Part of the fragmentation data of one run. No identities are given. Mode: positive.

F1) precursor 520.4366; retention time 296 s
strong (>30%): 88.1143 102.1304 300.3231 476.3791 503.2997
medium (5-30%): 444.3878 503.3203

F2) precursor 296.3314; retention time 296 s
strong (>30%): 149.0229
medium (5-30%): 205.0864 279.1606 296.3306
weak (<5%): 121.0282

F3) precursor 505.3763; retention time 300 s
strong (>30%): 488.3345
medium (5-30%): 320.1480 375.2084 376.2108 432.2727 505.3689
weak (<5%): 263.0809 319.1463 431.2711 487.3389

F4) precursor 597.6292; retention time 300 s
strong (>30%): 298.3102 300.3261 597.6282

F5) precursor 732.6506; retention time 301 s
strong (>30%): 300.3252 732.6475
weak (<5%): 184.0726 282.3156 433.3409 591.5007

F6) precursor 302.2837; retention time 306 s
strong (>30%): 302.2854
medium (5-30%): 284.3215
weak (<5%): 88.1130 118.0651 132.0805 133.0880 267.1972 285.2057 285.2809

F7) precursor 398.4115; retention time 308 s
strong (>30%): 398.4059
medium (5-30%): 59.0631 338.3393 340.3587 380.3914 380.4220 381.3809
weak (<5%): 282.3170 310.3072 324.3216 342.3376 342.3801 357.1544 362.3829 363.3159 363.3697 366.3759 380.3562

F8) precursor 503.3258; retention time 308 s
strong (>30%): 251.0472 307.1119 363.1740 391.2007 447.2647
medium (5-30%): 88.1162 323.2128 335.1345 335.1530 363.1521 368.3474 369.3497 416.4076 445.3802 445.4353 459.1707 468.3860 486.3513

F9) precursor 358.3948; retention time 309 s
strong (>30%): 340.3826 358.3904
medium (5-30%): 256.2994 341.0932 341.3633
weak (<5%): 100.1078 229.0298 254.2832 256.9614 272.2970 284.3354 338.3805 339.3941 340.3124

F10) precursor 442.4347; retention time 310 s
strong (>30%): 59.0615 442.4369
medium (5-30%): 88.1132 102.1239 165.0909 327.2828 407.2560 425.3259 425.3768

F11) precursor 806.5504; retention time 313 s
strong (>30%): 708.5823 806.5505
medium (5-30%): 184.0734 262.2497 546.5250 724.5369 726.5263 726.5842
weak (<5%): 208.0107 415.2702 603.5295 621.4820 621.5453 661.4585 665.5173 726.6089 788.5485 789.4867

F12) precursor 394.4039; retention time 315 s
strong (>30%): 394.4004
medium (5-30%): 149.0245 150.0261 151.0275 312.3352 324.3726 352.3683 376.3547 377.2603
weak (<5%): 71.0836 84.0812 101.1056 110.0519 110.0631 116.1431 152.0289 376.2701 376.3673

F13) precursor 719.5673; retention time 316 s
strong (>30%): 719.5679
medium (5-30%): 184.0715 368.3868
weak (<5%): 300.3273 301.1442 301.3346 312.3538 313.3661 352.3596 352.3925 441.2747 441.3011 497.2926 604.5307 701.5363

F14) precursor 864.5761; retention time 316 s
strong (>30%): 365.3057 385.2738 847.5481 864.5809
medium (5-30%): 312.3601 361.2670 363.2857 387.3014 389.3073 724.5143 806.5721 829.5146 829.5485 846.5880 847.5074
weak (<5%): 387.2827 675.5113 724.5483

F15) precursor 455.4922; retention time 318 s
strong (>30%): 368.3897 414.2682 455.4934
medium (5-30%): 88.1119 368.3594 413.2612
weak (<5%): 118.0862 284.2989

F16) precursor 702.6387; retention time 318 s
strong (>30%): 184.0731 312.3633
medium (5-30%): 185.0755

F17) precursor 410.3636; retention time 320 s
strong (>30%): 322.3039 392.4229
medium (5-30%): 59.0628 149.0259 282.3147 340.3585 352.3579 393.2917 393.3690 393.3878
weak (<5%): 71.0519 72.0928 113.1366 132.1428 150.0291 151.0274 393.3128 393.3994

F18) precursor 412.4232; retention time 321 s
strong (>30%): 412.4279
medium (5-30%): 338.3429 394.4398 395.3866
weak (<5%): 59.0616 84.0815 211.2088 230.2490 282.3160 338.3710 340.3582 352.3564 356.3424 377.3649 393.1722 394.3752 394.4057 395.4312

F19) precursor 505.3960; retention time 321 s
strong (>30%): 59.0640 312.3521 313.3620
medium (5-30%): 116.0508 208.1289 487.4807

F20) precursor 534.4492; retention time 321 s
strong (>30%): 534.4536
medium (5-30%): 88.1139 256.2877 307.0937 369.0092 419.2293 474.3369 517.3361 517.3483 517.3783
weak (<5%): 144.1166 256.3013 363.1840 439.1248 475.3002 475.3196

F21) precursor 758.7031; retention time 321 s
strong (>30%): 312.3628
medium (5-30%): 184.0718 368.3916 573.4833
weak (<5%): 311.3803 617.4997 741.4379

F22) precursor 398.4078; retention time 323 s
strong (>30%): 59.0617 282.3138 356.3548 380.3598 380.4247 398.4096
medium (5-30%): 338.3846 340.3577 381.3686
weak (<5%): 324.3338 340.3812 353.3831 366.3676 380.3209 380.3934 380.4451 381.3428

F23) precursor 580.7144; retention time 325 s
strong (>30%): 301.1479 302.1448 312.3535 545.4883
medium (5-30%): 59.0648 88.1154 301.3434 312.3659 312.3889 313.3701 489.4092 563.5021 580.7161

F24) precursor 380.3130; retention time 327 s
strong (>30%): 102.1284 380.3148
medium (5-30%): 282.3155
weak (<5%): 58.0678 60.0837 69.0715 149.0198 251.0544 298.3046 298.3218 304.3065 363.3248

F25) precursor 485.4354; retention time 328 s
strong (>30%): 485.4285
medium (5-30%): 59.0613 468.4001
weak (<5%): 132.1378 467.3910

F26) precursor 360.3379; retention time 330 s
strong (>30%): 284.3226 360.3397
medium (5-30%): 58.0683 163.0725 282.3159 283.3204 343.1577
weak (<5%): 59.0705 301.1410

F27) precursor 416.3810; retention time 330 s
strong (>30%): 399.3449 416.3854
medium (5-30%): 59.0627 88.1153 339.2289 381.3344
weak (<5%): 175.0201 356.3677

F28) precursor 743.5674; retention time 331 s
strong (>30%): 390.3350 600.5109 743.5646
medium (5-30%): 320.2920 376.3536 560.4962 684.4969
weak (<5%): 184.0775 308.2952 353.3979 599.5041 602.4943 628.5417 683.4877 726.4954 726.5459 741.2191

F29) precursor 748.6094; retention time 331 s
strong (>30%): 358.3300 563.4980
medium (5-30%): 184.0752 282.3202 321.2914 354.3801 390.3283 391.2812 391.3394 470.3329 563.5279 622.4863 748.6013
weak (<5%): 312.3627 381.3909 549.4860

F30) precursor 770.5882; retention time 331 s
strong (>30%): 413.2643
medium (5-30%): 380.4146
weak (<5%): 184.0719 354.3828 627.5221 712.5110 712.5544

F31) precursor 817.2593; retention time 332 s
strong (>30%): 817.2524
medium (5-30%): 59.0622 184.0742 339.2914 655.5883 674.5302 776.5276
weak (<5%): 340.2800 460.2045 698.4359 730.5443 741.5554 773.4883 776.4883

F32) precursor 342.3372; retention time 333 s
strong (>30%): 282.3145 301.1405 342.3388
medium (5-30%): 58.0663
weak (<5%): 300.1936 325.2104

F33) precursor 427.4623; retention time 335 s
strong (>30%): 74.0974 88.1135 185.1179 326.3393 354.3607 354.3805 410.4162
medium (5-30%): 59.0622 102.1264 121.0995 139.1126 149.0253 297.2406 315.2603 326.3759 368.3846 409.4282 410.3410

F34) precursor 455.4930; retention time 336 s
strong (>30%): 354.3751 455.4909
medium (5-30%): 88.1129 102.1288 368.3879 382.4052 414.2689
weak (<5%): 325.3694 368.3724 413.2656

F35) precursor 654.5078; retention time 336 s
strong (>30%): 301.1407 654.5037
medium (5-30%): 376.3535
weak (<5%): 354.3701 355.3761 637.3121

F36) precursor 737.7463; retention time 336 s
strong (>30%): 384.3843 596.4755
medium (5-30%): 354.3759 355.3661 366.3727 382.4085 383.4157 554.4935 595.4734 678.4733 737.7531
weak (<5%): 184.0779 326.3385 355.3859 383.4432 384.2965 579.5297 596.5311

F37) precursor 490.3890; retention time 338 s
strong (>30%): 490.3961
medium (5-30%): 100.1111 193.0840 254.2806 320.2883 361.1793 389.3642 442.4011 472.4113 473.3153
weak (<5%): 83.0874 137.1115 165.0863 177.1256 254.3015 305.1279 361.2000 417.2403

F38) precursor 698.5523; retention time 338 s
strong (>30%): 680.5513 698.5443
medium (5-30%): 262.2534 518.4915 681.4244
weak (<5%): 250.2561 280.2749 354.3695 363.1630 488.4727 500.4696 536.5026 569.3040 681.4451 681.4891

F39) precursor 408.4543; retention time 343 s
strong (>30%): 149.0229 391.2853 408.4539
medium (5-30%): 167.0326 279.1590
weak (<5%): 57.0718 71.0874 113.1321 261.1496 298.3586

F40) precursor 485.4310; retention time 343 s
strong (>30%): 59.0629 132.1413 427.4324 450.4465
medium (5-30%): 256.2540 299.3480 299.3639 369.3821

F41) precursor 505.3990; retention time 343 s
strong (>30%): 505.3973
medium (5-30%): 59.0595 59.0665 429.4066 488.3785
weak (<5%): 447.4021

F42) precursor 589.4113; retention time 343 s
strong (>30%): 59.0629 533.3459 589.4099
medium (5-30%): 531.3891
weak (<5%): 299.3510 311.1523 533.3855

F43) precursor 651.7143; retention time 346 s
strong (>30%): 298.3467
medium (5-30%): 651.7108

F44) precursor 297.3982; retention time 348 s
strong (>30%): 149.0240 150.0261 206.0898 280.1629
medium (5-30%): 205.0872
weak (<5%): 121.0300 122.0316 148.9943 279.1552 279.1712

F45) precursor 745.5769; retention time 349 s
strong (>30%): 184.0723
medium (5-30%): 124.9960 298.3432 299.3403 299.3593 308.2956 354.3811 355.3766 355.3908 355.4337 600.4959 601.4967 602.5022 602.5269 709.5514 727.5617 728.5451
weak (<5%): 195.0048

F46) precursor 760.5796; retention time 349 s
strong (>30%): 760.5774
medium (5-30%): 184.0712 575.4999
weak (<5%): 185.0836 186.0796 298.3518 619.4673 619.5162 703.5650 717.4468 758.1248 758.1773

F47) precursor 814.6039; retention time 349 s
strong (>30%): 756.5508
medium (5-30%): 184.0731 629.5356 673.5141
weak (<5%): 629.5673

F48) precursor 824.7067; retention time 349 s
strong (>30%): 298.3474 639.5239 726.5717 742.5170 824.6957
medium (5-30%): 525.2354 639.5697 764.4778
weak (<5%): 184.0701

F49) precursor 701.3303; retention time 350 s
strong (>30%): 575.5007
medium (5-30%): 184.0762 575.4575
weak (<5%): 603.5409

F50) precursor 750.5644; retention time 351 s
strong (>30%): 750.5603
medium (5-30%): 184.0733 578.5225
weak (<5%): 298.3506 314.2776 551.5028 552.5114 553.5053 577.5216 609.4929 609.5333 692.5291 692.5426 748.1736

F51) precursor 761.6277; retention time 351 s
strong (>30%): 703.5735
medium (5-30%): 184.0730

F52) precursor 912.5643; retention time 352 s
strong (>30%): 727.5640 912.5733
medium (5-30%): 652.5367 854.5526
weak (<5%): 825.5313 854.6035

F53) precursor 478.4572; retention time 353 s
strong (>30%): 88.1129 478.4609
medium (5-30%): 443.4313 460.4404 461.4362
weak (<5%): 57.0721 88.0802 97.1022 123.1185 135.1167 207.2102 282.3131 298.3505 405.2750 408.4209 420.4081 460.4663

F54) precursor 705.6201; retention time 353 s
strong (>30%): 184.0737 185.0765
medium (5-30%): 186.0781 687.5705
weak (<5%): 124.9992 703.3282

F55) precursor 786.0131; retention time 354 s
strong (>30%): 184.0724 601.5216
medium (5-30%): 185.0796 186.0785 262.0482 263.0561 603.5425 786.0062
weak (<5%): 298.3550 603.5154 751.2538

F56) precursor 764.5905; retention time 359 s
strong (>30%): 623.5043 706.5400
medium (5-30%): 184.0729 337.2743 579.5290
weak (<5%): 578.5237

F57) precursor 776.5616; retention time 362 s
strong (>30%): 591.5353
medium (5-30%): 635.5037
weak (<5%): 184.0720 604.5350

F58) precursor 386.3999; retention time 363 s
strong (>30%): 368.3913 386.3993
medium (5-30%): 282.3159 284.3325 300.3240 369.3517
weak (<5%): 58.0679 85.0658 293.2040 295.1946 296.2027 296.3320 338.3783 368.3563 369.3865

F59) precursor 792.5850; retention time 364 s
strong (>30%): 734.5590
medium (5-30%): 184.0730 603.5364 607.5508 733.5580
weak (<5%): 185.0758 609.4820 651.5168

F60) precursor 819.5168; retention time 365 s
strong (>30%): 732.5568
medium (5-30%): 184.0730 630.5562 802.5759
weak (<5%): 603.5206 628.5358 629.5359 809.5942

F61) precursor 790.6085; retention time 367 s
strong (>30%): 605.5413 732.5546
medium (5-30%): 184.0731 604.5392
weak (<5%): 369.3511 603.5341 649.5200

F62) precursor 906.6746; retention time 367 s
strong (>30%): 629.5488
medium (5-30%): 732.5529 806.5644 889.5800
weak (<5%): 184.0733

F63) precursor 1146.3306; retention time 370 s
strong (>30%): 717.5739 732.5636 755.5320 1146.3314
medium (5-30%): 184.0752 695.4684 718.5954 729.5284 732.5266 754.5371 756.5510 756.5712 806.5538 806.5874 828.5146 828.5491
weak (<5%): 739.5796 1076.7938

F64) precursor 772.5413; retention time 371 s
strong (>30%): 772.5358
medium (5-30%): 339.2895 385.2735 388.2608 631.5085
weak (<5%): 290.2823 336.2899 434.2640 506.2890 508.2857 587.5402 629.5369 713.4149 754.5309

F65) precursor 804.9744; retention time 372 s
strong (>30%): 621.4813 745.4781
medium (5-30%): 184.0722 599.5048
weak (<5%): 146.9800 313.2712 622.4915 717.5875 746.4772

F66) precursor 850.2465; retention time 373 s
strong (>30%): 355.0722 371.0996 665.5463 850.2484
medium (5-30%): 281.0484 341.0166 429.0800 429.0996 445.1122 577.1211 651.5275 732.5607 792.5670 792.5926 804.5231 815.2042 815.2455
weak (<5%): 184.0669

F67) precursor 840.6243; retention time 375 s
strong (>30%): 699.5339 782.5704
medium (5-30%): 184.0726 655.5637
weak (<5%): 563.5393 581.5499 760.6317

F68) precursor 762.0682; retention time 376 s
strong (>30%): 184.0724 185.0757
medium (5-30%): 186.0769 564.5430 577.5222 582.5491
weak (<5%): 86.0963 124.9995 313.2694

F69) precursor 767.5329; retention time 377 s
strong (>30%): 626.5131 767.5320
medium (5-30%): 582.5482 624.5056 625.5099 758.5684
weak (<5%): 184.0726 580.5347 623.5107 759.5771

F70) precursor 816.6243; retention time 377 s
strong (>30%): 758.5684 816.6136
medium (5-30%): 184.0727 631.5522

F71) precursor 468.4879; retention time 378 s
strong (>30%): 410.4354 468.4893
medium (5-30%): 59.0627 450.4716
weak (<5%): 284.2933 450.4279

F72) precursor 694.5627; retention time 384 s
strong (>30%): 694.5630
medium (5-30%): 184.0722 579.5331
weak (<5%): 124.9977 185.0737 186.0785 340.3947 341.3931 368.4201 551.5089 577.5275 583.2265 677.4286

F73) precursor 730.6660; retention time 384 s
strong (>30%): 340.3938
medium (5-30%): 184.0736 308.2925 604.5372 730.6699
weak (<5%): 575.5090

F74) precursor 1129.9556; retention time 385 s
strong (>30%): 1129.9475
medium (5-30%): 340.3931 605.5527 790.5632
weak (<5%): 184.0672 649.5089 649.5247 718.5960 746.5860

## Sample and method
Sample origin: Mus musculus
Treatment: high-fat diet
Material: dorsal root ganglia
Strain: C57BL/6
Time: 16 weeks of age
Study: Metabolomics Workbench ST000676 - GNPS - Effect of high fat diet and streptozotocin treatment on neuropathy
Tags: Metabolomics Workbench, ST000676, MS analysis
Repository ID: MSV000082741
